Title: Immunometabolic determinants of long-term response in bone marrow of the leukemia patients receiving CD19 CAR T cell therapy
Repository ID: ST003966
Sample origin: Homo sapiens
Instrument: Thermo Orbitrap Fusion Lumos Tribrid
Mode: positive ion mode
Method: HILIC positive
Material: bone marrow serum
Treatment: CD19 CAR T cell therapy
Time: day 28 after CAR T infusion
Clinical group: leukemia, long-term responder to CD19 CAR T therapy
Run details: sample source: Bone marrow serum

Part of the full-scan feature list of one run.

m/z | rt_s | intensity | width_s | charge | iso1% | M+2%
412.306 | 323 | 3.9e5 | 5 | - | - | -
162.066 | 323 | 2.7e5 | 5 | - | - | -
352.306 | 323 | 2.5e5 | 3 | - | - | -
191.154 | 323 | 2.4e5 | 4 | - | - | -
157.134 | 323 | 2.2e5 | 4 | - | - | -
238.191 | 323 | 2.1e5 | 3 | - | - | -
159.076 | 324 | 2.0e6 | 8 | - | - | -
83.060 | 324 | 1.3e6 | 6 | - | - | -
129.102 | 324 | 5.6e5 | 20 | - | - | -
129.066 | 324 | 3.1e5 | 4 | - | - | -
274.274 | 324 | 2.4e5 | 5 | - | - | -
116.107 | 324 | 2.0e5 | 3 | - | - | -
305.269 | 324 | 1.9e5 | 4 | - | - | -
86.096 | 324 | 8.2e5 | 7 | - | - | -
101.107 | 324 | 5.2e5 | 18 | - | - | -
170.129 | 324 | 4.2e5 | 13 | - | - | -
217.105 | 324 | 3.9e5 | 3 | - | - | -
552.402 | 325 | 1.0e6 | 3 | - | - | -
112.050 | 325 | 3.2e5 | 4 | - | - | -
343.296 | 325 | 2.6e5 | 6 | - | - | -
236.176 | 325 | 2.1e5 | 6 | - | - | -
158.154 | 326 | 1.5e6 | 11 | - | - | -
98.984 | 326 | 1.4e6 | 6 | - | - | -
300.200 | 326 | 4.1e5 | 3 | - | - | -
187.098 | 326 | 3.2e5 | 6 | - | - | -
572.370 | 326 | 1.5e6 | 3 | 1 | 21 | -
125.000 | 326 | 1.2e6 | 6 | - | - | -
311.205 | 326 | 5.9e5 | 3 | - | - | -
358.259 | 326 | 5.0e5 | 5 | - | - | -
538.386 | 327 | 1.3e6 | 3 | - | - | -
219.057 | 327 | 7.9e5 | 4 | - | - | -
566.321 | 327 | 5.3e5 | 4 | - | - | -
548.371 | 327 | 1.9e6 | 3 | 1 | 51 | -
602.393 | 327 | 1.3e6 | 2 | - | - | -
289.221 | 327 | 9.8e5 | 6 | - | - | -
131.092 | 327 | 9.2e5 | 3 | - | - | -
536.371 | 327 | 8.9e5 | 3 | - | - | -
386.290 | 327 | 8.4e5 | 5 | - | - | -
506.361 | 328 | 1.5e6 | 3 | - | - | -
131.095 | 328 | 7.5e5 | 2 | - | - | -
118.086 | 328 | 4.6e5 | 19 | - | - | -
540.366 | 328 | 4.2e5 | 7 | - | - | -
504.344 | 328 | 9.1e5 | 2 | - | - | -
130.588 | 328 | 6.9e5 | 2 | - | - | -
302.233 | 330 | 9.5e5 | 15 | - | - | -
126.136 | 330 | 8.7e5 | 43 | - | - | -
534.297 | 330 | 9.7e5 | 4 | - | - | -
124.335 | 331 | 1.0e6 | 3 | - | - | -
124.337 | 331 | 8.7e5 | 3 | - | - | -
516.307 | 332 | 7.4e5 | 2 | - | - | -
202.180 | 332 | 6.5e5 | 14 | - | - | -
219.057 | 332 | 6.6e5 | 6 | 1 | 16 | -
129.102 | 332 | 6.3e5 | 5 | - | - | -
100.051 | 332 | 3.0e5 | 2 | - | - | -
360.274 | 332 | 2.6e5 | 3 | - | - | -
196.144 | 332 | 2.1e5 | 22 | - | - | -
262.191 | 332 | 2.1e5 | 9 | - | - | -
114.091 | 332 | 2.1e5 | 13 | - | - | -
460.203 | 332 | 2.0e5 | 15 | - | - | -
230.140 | 332 | 1.8e5 | 16 | - | - | -
145.076 | 332 | 1.6e5 | 14 | - | - | -
312.217 | 333 | 1.1e6 | 3 | 1 | 23 | -
278.139 | 333 | 8.8e5 | 15 | 1 | 15 | 16
337.274 | 333 | 8.2e5 | 2 | - | - | -
528.307 | 333 | 6.9e5 | 2 | - | - | -
480.345 | 333 | 6.4e5 | 2 | - | - | -
377.166 | 333 | 4.5e5 | 16 | - | - | -
288.253 | 333 | 3.2e5 | 8 | - | - | -
228.196 | 333 | 2.8e5 | 15 | - | - | -
97.040 | 333 | 2.7e5 | 6 | - | - | -
129.066 | 333 | 2.4e5 | 11 | - | - | -
224.176 | 333 | 2.0e5 | 8 | - | - | -
172.087 | 333 | 2.0e5 | 5 | - | - | -
112.076 | 333 | 1.7e5 | 14 | - | - | -
244.191 | 333 | 1.6e5 | 9 | - | - | -
627.534 | 333 | 1.7e6 | 3 | 1 | 57 | 14
118.123 | 333 | 1.0e6 | 3 | - | - | -
313.274 | 333 | 9.6e5 | 2 | - | - | -
298.115 | 333 | 5.7e5 | 5 | - | - | -
166.072 | 333 | 4.0e5 | 4 | - | - | -
412.306 | 333 | 3.9e5 | 2 | - | - | -
228.020 | 333 | 2.8e5 | 22 | - | - | -
296.149 | 333 | 1.8e5 | 14 | - | - | -
380.168 | 333 | 1.6e5 | 16 | - | - | -
159.076 | 334 | 9.7e5 | 7 | - | - | -
86.096 | 334 | 8.8e5 | 3 | - | - | -
114.066 | 334 | 7.0e5 | 5 | - | - | -
139.123 | 334 | 5.6e5 | 15 | 1 | 11 | -
210.993 | 334 | 4.4e5 | 16 | - | - | -
94.136 | 334 | 3.4e5 | 5 | - | - | -
149.096 | 334 | 3.3e5 | 15 | - | - | -
118.065 | 334 | 2.8e5 | 10 | - | - | -
190.098 | 334 | 2.6e5 | 5 | - | - | -
466.292 | 334 | 1.7e5 | 2 | - | - | -
292.155 | 334 | 1.7e5 | 4 | - | - | -
188.071 | 335 | 1.9e6 | 5 | 1 | 13 | -
158.154 | 335 | 1.5e6 | 5 | 1 | 10 | -
504.306 | 335 | 1.2e6 | 2 | 1 | 26 | -
341.305 | 335 | 1.1e6 | 2 | - | - | -
83.060 | 335 | 1.1e6 | 2 | - | - | -
361.274 | 335 | 7.1e5 | 3 | - | - | -
532.251 | 335 | 6.4e5 | 14 | 1 | 39 | -
305.198 | 335 | 6.0e5 | 5 | - | - | -
524.275 | 335 | 5.6e5 | 2 | 1 | 32 | -
599.504 | 335 | 5.5e5 | 2 | 1 | 48 | -
269.100 | 335 | 5.0e5 | 8 | - | - | -
464.313 | 335 | 4.7e5 | 2 | - | - | -
454.329 | 335 | 3.1e5 | 2 | - | - | -
294.134 | 335 | 2.8e5 | 15 | - | - | -
115.087 | 335 | 2.8e5 | 6 | - | - | -
87.055 | 335 | 2.8e5 | 13 | - | - | -
87.092 | 335 | 2.8e5 | 14 | - | - | -
226.180 | 335 | 2.7e5 | 14 | - | - | -
300.217 | 335 | 2.6e5 | 5 | - | - | -
356.168 | 335 | 2.3e5 | 4 | - | - | -
91.054 | 335 | 2.2e5 | 15 | - | - | -
663.453 | 335 | 1.8e5 | 23 | - | - | -
721.506 | 335 | 1.7e5 | 9 | 1 | 65 | -
388.306 | 335 | 9.2e5 | 2 | - | - | -
339.289 | 335 | 6.5e5 | 2 | 1 | 20 | -
97.076 | 335 | 5.9e5 | 14 | - | - | -
603.534 | 335 | 4.9e5 | 3 | 1 | 39 | 16
202.217 | 335 | 3.3e5 | 16 | - | - | -
152.047 | 335 | 2.7e5 | 15 | - | - | -
194.118 | 335 | 2.5e5 | 11 | - | - | -
601.518 | 335 | 2.2e5 | 4 | - | - | -
285.095 | 335 | 2.2e5 | 14 | - | - | -
336.192 | 335 | 1.9e5 | 13 | - | - | -
261.068 | 335 | 1.9e5 | 6 | - | - | -
308.280 | 335 | 1.7e5 | 16 | - | - | -
335.279 | 335 | 1.6e5 | 22 | - | - | -
156.113 | 336 | 8.2e5 | 10 | - | - | -
386.290 | 336 | 8.0e5 | 2 | - | - | -
399.251 | 336 | 6.8e5 | 16 | 1 | 40 | -
101.107 | 336 | 6.7e5 | 12 | - | - | -
560.334 | 336 | 4.8e5 | 2 | - | - | -
111.092 | 336 | 3.5e5 | 15 | - | - | -
177.139 | 336 | 3.1e5 | 14 | - | - | -
130.065 | 336 | 1.2e6 | 2 | - | - | -
500.275 | 336 | 9.3e5 | 2 | 1 | 23 | -
337.274 | 336 | 8.3e5 | 4 | 1 | 21 | -
252.020 | 336 | 7.6e5 | 16 | - | - | -
358.259 | 336 | 7.2e5 | 6 | 1 | 21 | -
105.066 | 336 | 4.9e5 | 6 | - | - | -
581.239 | 336 | 4.3e5 | 5 | 1 | 39 | -
575.503 | 336 | 3.7e5 | 2 | - | - | -
267.207 | 336 | 2.9e5 | 14 | - | - | -
165.113 | 336 | 2.6e5 | 15 | - | - | -
577.518 | 336 | 2.0e5 | 2 | - | - | -
99.055 | 336 | 1.9e5 | 13 | - | - | -
540.366 | 337 | 1.6e6 | 2 | 1 | 28 | -
476.276 | 337 | 1.4e6 | 5 | 1 | 23 | -
313.274 | 337 | 9.6e5 | 2 | - | - | -
436.282 | 337 | 4.5e5 | 2 | - | - | -
122.096 | 337 | 3.9e5 | 23 | - | - | -
384.275 | 337 | 3.1e5 | 3 | - | - | -
484.254 | 337 | 2.3e5 | 15 | - | - | -
457.304 | 337 | 2.1e5 | 15 | - | - | -
317.157 | 337 | 2.0e5 | 6 | - | - | -
157.134 | 337 | 2.0e5 | 10 | - | - | -
330.228 | 337 | 1.9e5 | 5 | - | - | -
74.098 | 337 | 1.7e5 | 5 | - | - | -
262.144 | 337 | 1.6e5 | 12 | - | - | -
88.051 | 337 | 3.5e5 | 12 | - | - | -
125.107 | 338 | 1.1e6 | 2 | 1 | 9 | -
440.314 | 338 | 4.3e5 | 3 | 1 | 23 | -
452.277 | 338 | 4.1e5 | 3 | - | - | -
444.380 | 338 | 3.0e5 | 14 | - | - | -
136.062 | 338 | 1.9e5 | 15 | - | - | -
114.066 | 339 | 5.7e5 | 16 | - | - | -
221.092 | 339 | 4.7e5 | 16 | - | - | -
448.306 | 339 | 3.8e5 | 2 | - | - | -
312.115 | 339 | 1.8e5 | 15 | - | - | -
138.091 | 339 | 1.6e5 | 14 | - | - | -
441.240 | 339 | 8.6e5 | 3 | 1 | 28 | -
105.066 | 339 | 5.3e5 | 7 | - | - | -
118.086 | 339 | 5.0e5 | 13 | - | - | -
514.341 | 339 | 2.5e5 | 6 | - | - | -
126.066 | 339 | 2.4e5 | 12 | - | - | -
478.197 | 339 | 2.2e5 | 10 | 1 | 27 | -
120.065 | 339 | 1.6e5 | 15 | - | - | -
481.232 | 340 | 7.0e5 | 3 | 1 | 25 | -
360.274 | 340 | 6.6e5 | 2 | - | - | -
361.274 | 340 | 6.1e5 | 4 | 1 | 29 | -
287.237 | 340 | 5.7e5 | 3 | 1 | 24 | -
332.243 | 340 | 5.1e5 | 5 | - | - | -
534.317 | 340 | 3.2e5 | 5 | - | - | -
241.204 | 340 | 2.2e5 | 4 | - | - | -
128.071 | 340 | 1.8e5 | 12 | - | - | -
583.255 | 341 | 9.5e5 | 5 | 1 | 40 | -
358.259 | 341 | 3.5e5 | 2 | - | - | -
419.256 | 341 | 3.3e5 | 3 | - | - | -
339.289 | 341 | 2.9e5 | 3 | - | - | -
182.165 | 341 | 2.8e5 | 8 | - | - | -
172.087 | 341 | 2.2e5 | 4 | - | - | -
124.087 | 342 | 1.2e6 | 3 | 1 | 9 | -
83.060 | 342 | 8.7e5 | 3 | - | - | -
457.233 | 342 | 4.3e5 | 3 | 1 | 22 | -
144.982 | 342 | 2.8e5 | 17 | - | - | -
263.237 | 342 | 2.3e5 | 4 | - | - | -
